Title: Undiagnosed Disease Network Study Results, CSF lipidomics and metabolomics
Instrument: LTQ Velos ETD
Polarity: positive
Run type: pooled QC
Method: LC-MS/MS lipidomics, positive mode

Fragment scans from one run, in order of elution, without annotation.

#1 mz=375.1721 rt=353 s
{"MZ": [319.1104, 375.1737, 263.0477, 320.1139, 264.0511],
 "abundance": [1000, 645, 558, 110, 45]}

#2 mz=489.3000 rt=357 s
{"MZ": [433.2383, 472.3294, 432.2698, 471.3146, 377.1592, 376.1899, 431.3376, 375.2115],
 "abundance": [1000, 491, 458, 370, 92, 69, 51, 13]}

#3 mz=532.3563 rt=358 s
{"MZ": [487.2429, 515.3299, 431.1821, 514.4396, 403.1978, 515.9981, 375.2047],
 "abundance": [1000, 676, 215, 22, 20, 12, 11]}

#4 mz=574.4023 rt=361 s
{"MZ": [133.0862, 177.1125, 102.0675, 134.0899, 375.1602, 146.0938, 124.0811, 221.1393, 438.1987, 327.2103],
 "abundance": [1000, 328, 191, 100, 97, 95, 94, 56, 52, 52]}

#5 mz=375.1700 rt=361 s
{"MZ": [375.1731, 319.1101, 263.0474],
 "abundance": [1000, 993, 272]}

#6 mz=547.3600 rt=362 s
{"MZ": [530.3651, 487.2129, 529.2441, 481.1266, 538.2870, 541.0449, 488.1794, 539.1119, 533.0839, 489.3093],
 "abundance": [1000, 756, 656, 455, 434, 181, 156, 140, 135, 133]}

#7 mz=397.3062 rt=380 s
{"MZ": [379.1794, 337.2439, 271.2182, 361.2333, 351.4283, 267.0402, 350.7787, 181.0920, 339.2426, 225.1578],
 "abundance": [1000, 372, 306, 272, 185, 163, 131, 130, 114, 108]}

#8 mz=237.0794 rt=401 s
{"MZ": [219.0944, 104.0844, 179.0305, 209.2276, 191.1546, 177.0826, 201.2207, 195.1700, 220.2108, 109.1394],
 "abundance": [1000, 199, 138, 127, 119, 112, 86, 85, 66, 61]}

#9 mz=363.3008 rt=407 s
{"MZ": [345.2595, 303.2549, 195.2194, 346.2302, 307.1299, 327.1821, 305.3391, 133.1261, 317.2021, 331.3022],
 "abundance": [1000, 454, 414, 280, 256, 150, 148, 141, 127, 126]}

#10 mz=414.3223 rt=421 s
{"MZ": [397.3238, 414.3259, 396.3484, 271.1982, 354.3629, 369.2022, 355.3205, 405.7289, 357.2380, 379.3134],
 "abundance": [1000, 551, 82, 32, 19, 17, 15, 14, 13, 13]}

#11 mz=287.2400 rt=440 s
{"MZ": [269.2330, 231.1607, 229.1750, 227.1763, 259.2106, 215.1743, 213.1461, 243.1791, 203.2215, 245.2063],
 "abundance": [1000, 138, 126, 75, 73, 64, 63, 55, 53, 51]}

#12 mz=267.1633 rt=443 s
{"MZ": [249.1460, 169.1005, 183.1014, 209.0725, 211.1886, 123.0663, 221.2064, 231.1552, 207.2203, 197.2096],
 "abundance": [1000, 507, 309, 261, 258, 205, 194, 153, 148, 126]}

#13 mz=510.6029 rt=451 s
{"MZ": [192.0961, 210.1291, 163.1172, 191.0901, 193.1022, 164.1233, 162.1109, 133.0843, 134.0907, 209.1228],
 "abundance": [1000, 753, 489, 415, 364, 329, 99, 60, 46, 35]}

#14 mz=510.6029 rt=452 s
{"MZ": [210.1051, 491.6715, 192.0930, 191.1103, 193.0961, 163.1077, 493.3814, 211.0857, 209.2032, 162.0844],
 "abundance": [1000, 421, 367, 158, 129, 124, 83, 71, 56, 40]}

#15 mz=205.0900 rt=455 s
{"MZ": [205.0873, 163.1118, 159.1170, 187.1118, 149.1322, 177.1297, 135.1168, 121.1012, 163.0763, 177.0917],
 "abundance": [1000, 166, 161, 116, 111, 108, 101, 86, 83, 71]}

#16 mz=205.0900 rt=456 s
{"MZ": [149.1128, 187.2183, 145.0802, 177.2123, 135.0639, 200.1630, 159.1534, 121.0709, 163.9895, 119.0813],
 "abundance": [1000, 566, 173, 135, 93, 82, 80, 68, 59, 51]}

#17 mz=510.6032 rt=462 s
{"MZ": [192.0961, 210.1291, 163.1172, 191.0902, 193.1021, 164.1233, 162.1111, 255.2326, 133.0844, 134.0907],
 "abundance": [1000, 760, 504, 393, 355, 324, 92, 64, 57, 46]}

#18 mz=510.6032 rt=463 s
{"MZ": [210.1453, 491.6694, 192.1310, 463.6588, 191.1600, 193.1233, 163.1783, 209.2592, 493.4371, 211.1117],
 "abundance": [1000, 419, 370, 263, 179, 138, 126, 86, 79, 65]}

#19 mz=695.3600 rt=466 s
{"MZ": [637.3331, 686.6512, 687.5871, 659.5015, 652.5854, 656.6086, 658.5266, 638.3455, 660.4409, 657.4382],
 "abundance": [1000, 693, 374, 219, 100, 86, 80, 76, 73, 71]}

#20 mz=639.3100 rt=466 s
{"MZ": [583.2502, 527.1871, 582.2478, 526.1844, 639.3138, 394.0909, 395.0925, 393.0873, 338.0280, 337.0251],
 "abundance": [1000, 296, 274, 159, 153, 78, 65, 50, 34, 33]}

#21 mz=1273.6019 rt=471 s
{"MZ": [581.2437, 525.1809, 637.3051, 393.0914, 469.1156, 777.3558, 215.2360, 340.8780, 773.1415, 322.7686],
 "abundance": [1000, 341, 292, 68, 44, 37, 34, 33, 32, 31]}

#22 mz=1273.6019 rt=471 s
{"MZ": [637.2701, 581.2430, 525.1680, 637.9449, 469.2053],
 "abundance": [1000, 393, 118, 21, 20]}

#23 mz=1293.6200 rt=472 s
{"MZ": [974.9127, 975.5222, 976.1227, 637.5142],
 "abundance": [1000, 455, 149, 11]}

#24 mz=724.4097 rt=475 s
{"MZ": [707.6212, 706.4464, 638.4036, 659.7219, 397.3088, 686.1628, 648.5215, 688.4245, 698.6359, 637.4379],
 "abundance": [1000, 835, 454, 427, 327, 286, 244, 200, 198, 193]}

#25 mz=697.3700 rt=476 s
{"MZ": [659.2890, 525.1570, 581.2405, 660.2916, 637.3027, 163.8740, 610.1558, 612.8136, 360.2285, 284.2160],
 "abundance": [1000, 122, 101, 96, 72, 53, 52, 49, 48, 46]}

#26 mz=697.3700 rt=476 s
{"MZ": [637.3414, 659.2924, 660.3283, 688.4445, 638.3781, 625.9762, 689.0989, 667.6649, 679.6040, 639.4740],
 "abundance": [1000, 429, 113, 112, 79, 77, 72, 21, 20, 19]}

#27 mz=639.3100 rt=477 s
{"MZ": [583.2498, 527.1868, 582.2472, 526.1841, 639.3137, 394.0901, 395.0922, 393.0871, 338.0281, 337.0249],
 "abundance": [1000, 310, 246, 147, 143, 79, 69, 46, 29, 26]}

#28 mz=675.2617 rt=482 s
{"MZ": [603.8621, 667.1027, 657.2723, 461.2538, 615.3763, 619.3530, 460.1994, 658.3206, 617.2890, 459.3582],
 "abundance": [1000, 844, 688, 405, 303, 210, 207, 199, 173, 163]}

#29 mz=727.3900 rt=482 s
{"MZ": [669.3329, 727.3854, 613.2699, 369.1830, 557.2095, 525.1609, 670.3444, 446.1822, 456.7920, 581.2377],
 "abundance": [1000, 426, 315, 73, 32, 24, 21, 17, 15, 15]}

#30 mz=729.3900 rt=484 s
{"MZ": [670.3375, 614.2742, 671.3387, 370.1867, 615.2776, 613.2716, 369.1839, 558.2101, 669.3336, 557.1988],
 "abundance": [1000, 728, 488, 290, 245, 209, 204, 194, 151, 63]}

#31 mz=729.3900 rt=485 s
{"MZ": [670.3477, 669.4980, 671.3223],
 "abundance": [1000, 211, 188]}

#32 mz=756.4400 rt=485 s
{"MZ": [669.3333, 613.2700, 756.4407, 369.1827, 133.0865, 557.2005, 177.1134, 157.8799, 546.5656, 556.3061],
 "abundance": [1000, 485, 146, 141, 73, 43, 38, 37, 33, 32]}

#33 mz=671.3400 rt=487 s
{"MZ": [614.2742, 370.1869, 615.2766, 369.1838, 558.2115, 671.3395, 559.2139, 371.1896, 181.0265, 313.1209],
 "abundance": [1000, 928, 669, 652, 561, 393, 317, 303, 263, 252]}

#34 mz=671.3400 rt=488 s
{"MZ": [614.4279, 615.2766, 613.6904, 558.2667, 370.2171, 671.3489, 369.1932, 559.2545, 557.2505, 371.2286],
 "abundance": [1000, 316, 217, 51, 50, 49, 37, 18, 16, 11]}

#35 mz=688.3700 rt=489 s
{"MZ": [184.0739, 558.1818, 449.7249, 685.3179, 678.6767, 194.7756, 543.4879, 97.8567, 457.3504, 290.9455],
 "abundance": [1000, 174, 174, 168, 165, 164, 163, 157, 156, 151]}

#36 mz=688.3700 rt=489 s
{"MZ": [671.3364, 670.2759, 503.2200, 629.3672, 611.3140, 679.7895, 650.0851, 603.1415, 653.4839, 628.3770],
 "abundance": [1000, 48, 32, 27, 19, 18, 17, 16, 16, 15]}

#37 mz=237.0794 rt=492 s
{"MZ": [219.2003, 104.0612, 191.1775, 149.1453, 123.1588, 163.1554, 177.1106, 220.2450, 179.1092, 218.2288],
 "abundance": [1000, 107, 80, 77, 69, 60, 51, 39, 36, 27]}

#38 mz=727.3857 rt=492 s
{"MZ": [669.3337, 613.2693, 369.1834, 557.2035, 559.1862, 491.1450, 437.3825, 302.9952, 688.1005, 680.2319],
 "abundance": [1000, 750, 215, 195, 61, 52, 52, 52, 51, 51]}

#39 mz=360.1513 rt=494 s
{"MZ": [343.2170, 311.0822, 325.1819, 341.2995, 332.1405, 300.0283, 302.2185, 150.1970, 283.2938, 275.1030],
 "abundance": [1000, 780, 104, 48, 45, 45, 39, 37, 36, 35]}

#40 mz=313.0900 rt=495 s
{"MZ": [227.0400, 226.0438, 225.0427, 243.0349, 242.0387, 241.0384, 208.0327, 224.0280, 209.0291, 223.0279],
 "abundance": [1000, 905, 788, 607, 548, 449, 371, 370, 366, 319]}

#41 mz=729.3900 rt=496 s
{"MZ": [670.4252, 671.4084, 669.3734, 711.5450, 644.3517, 710.4697, 599.3812, 672.0851, 641.4347],
 "abundance": [1000, 563, 158, 47, 21, 17, 15, 12, 11]}

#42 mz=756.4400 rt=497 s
{"MZ": [669.3146, 747.2109, 739.3685, 748.1820, 738.4421, 713.5156, 696.2527, 697.3835, 721.2695, 671.3318],
 "abundance": [1000, 676, 592, 183, 128, 121, 105, 86, 81, 73]}

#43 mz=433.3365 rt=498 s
{"MZ": [205.1055, 206.1116, 223.1385, 163.1171, 373.3160, 162.1109, 191.1120, 204.0995, 372.3098, 164.1010],
 "abundance": [1000, 970, 645, 634, 231, 204, 77, 60, 57, 45]}

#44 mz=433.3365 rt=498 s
{"MZ": [223.0961, 401.2845, 400.3471, 415.3442, 373.3022, 205.1347, 206.1099, 414.3229, 372.3751, 163.1310],
 "abundance": [1000, 561, 213, 152, 134, 125, 110, 87, 49, 21]}

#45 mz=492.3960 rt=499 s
{"MZ": [475.3621, 434.4027, 474.3485, 483.8044, 433.2733, 447.4641, 432.1603, 473.3980, 456.7140, 431.4433],
 "abundance": [1000, 821, 749, 739, 726, 471, 462, 395, 274, 265]}

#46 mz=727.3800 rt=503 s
{"MZ": [427.1887, 671.2760, 669.3330, 615.2122, 371.1265, 239.0320, 613.2683, 369.1826, 469.0954, 651.3376],
 "abundance": [1000, 411, 238, 170, 164, 146, 113, 35, 21, 14]}

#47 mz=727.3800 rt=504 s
{"MZ": [671.2369, 669.3417, 427.1907, 709.3390, 667.1978, 642.0606, 708.6484, 615.2491, 672.1735, 710.1722],
 "abundance": [1000, 976, 467, 58, 47, 47, 44, 44, 42, 33]}

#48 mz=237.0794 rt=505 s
{"MZ": [219.1751, 179.0992, 104.1194, 177.1469, 220.1538, 191.1440, 195.2297, 123.1324, 209.1862, 109.1236],
 "abundance": [1000, 228, 189, 174, 116, 107, 94, 84, 79, 76]}

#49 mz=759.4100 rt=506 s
{"MZ": [401.2095, 701.3583, 245.0941, 241.0630, 371.1993, 301.1569, 645.3026, 189.0320, 184.0728, 315.1347],
 "abundance": [1000, 364, 100, 68, 48, 34, 19, 13, 12, 12]}

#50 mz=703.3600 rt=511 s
{"MZ": [402.2127, 403.2152, 401.2096, 245.0945, 189.0315, 241.0631, 246.0975, 247.0995, 242.0659, 190.0351],
 "abundance": [1000, 771, 598, 544, 309, 298, 294, 153, 151, 116]}

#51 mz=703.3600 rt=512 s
{"MZ": [402.2495, 401.2992, 403.2310, 646.4125, 647.3878, 245.1089, 372.2993, 189.0427, 685.5554, 241.0735],
 "abundance": [1000, 711, 442, 60, 59, 43, 32, 32, 26, 24]}

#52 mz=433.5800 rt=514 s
{"MZ": [133.1084, 133.0834, 114.0664, 134.1112, 205.1052, 223.1387, 91.0613, 206.1112, 90.0550],
 "abundance": [1000, 992, 47, 16, 15, 13, 13, 13, 11]}

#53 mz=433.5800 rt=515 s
{"MZ": [415.5033, 133.0639, 416.2195, 223.1335, 401.3984, 386.6916, 134.0951, 373.1182, 320.9343, 275.0717],
 "abundance": [1000, 868, 63, 45, 31, 26, 25, 24, 23, 21]}

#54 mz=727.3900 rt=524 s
{"MZ": [669.3121, 709.3842, 671.3392, 642.5638, 681.7136, 309.2728, 667.4264, 400.0356, 718.6036, 685.1063],
 "abundance": [1000, 275, 198, 124, 123, 115, 98, 93, 91, 85]}

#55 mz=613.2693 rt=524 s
{"MZ": [313.1207, 557.2073, 613.2705, 369.1837, 283.1100, 501.1453, 245.0944, 181.0265, 227.0475, 189.0316],
 "abundance": [1000, 836, 374, 284, 135, 90, 88, 71, 51, 47]}

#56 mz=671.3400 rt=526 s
{"MZ": [614.2736, 370.1866, 369.1835, 615.2763, 558.2110, 671.3389, 559.2136, 371.1893, 181.0264, 313.1205],
 "abundance": [1000, 866, 646, 623, 521, 336, 299, 258, 236, 229]}

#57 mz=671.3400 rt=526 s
{"MZ": [614.4216, 615.2569, 613.7260, 370.2156, 558.2391, 369.2270, 559.2295, 593.3582, 371.1582, 557.3013],
 "abundance": [1000, 406, 251, 54, 51, 41, 24, 18, 16, 15]}

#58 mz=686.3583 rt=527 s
{"MZ": [669.6201, 668.4907, 626.4604, 477.4002, 650.7137, 648.0701, 601.2599, 459.2601, 609.5961, 630.2998],
 "abundance": [1000, 505, 296, 168, 150, 145, 134, 124, 109, 103]}

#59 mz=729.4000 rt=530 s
{"MZ": [671.3307, 670.4544, 669.2309, 711.4908, 712.5244, 267.0550, 644.4011, 672.0114, 613.0583, 693.2592],
 "abundance": [1000, 427, 286, 173, 84, 77, 70, 62, 52, 42]}

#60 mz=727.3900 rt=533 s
{"MZ": [669.4451, 667.4866, 709.6559, 702.0502, 683.1447, 641.7545, 495.2090, 668.3657, 642.4465, 639.2221],
 "abundance": [1000, 241, 223, 170, 126, 126, 122, 109, 102, 95]}
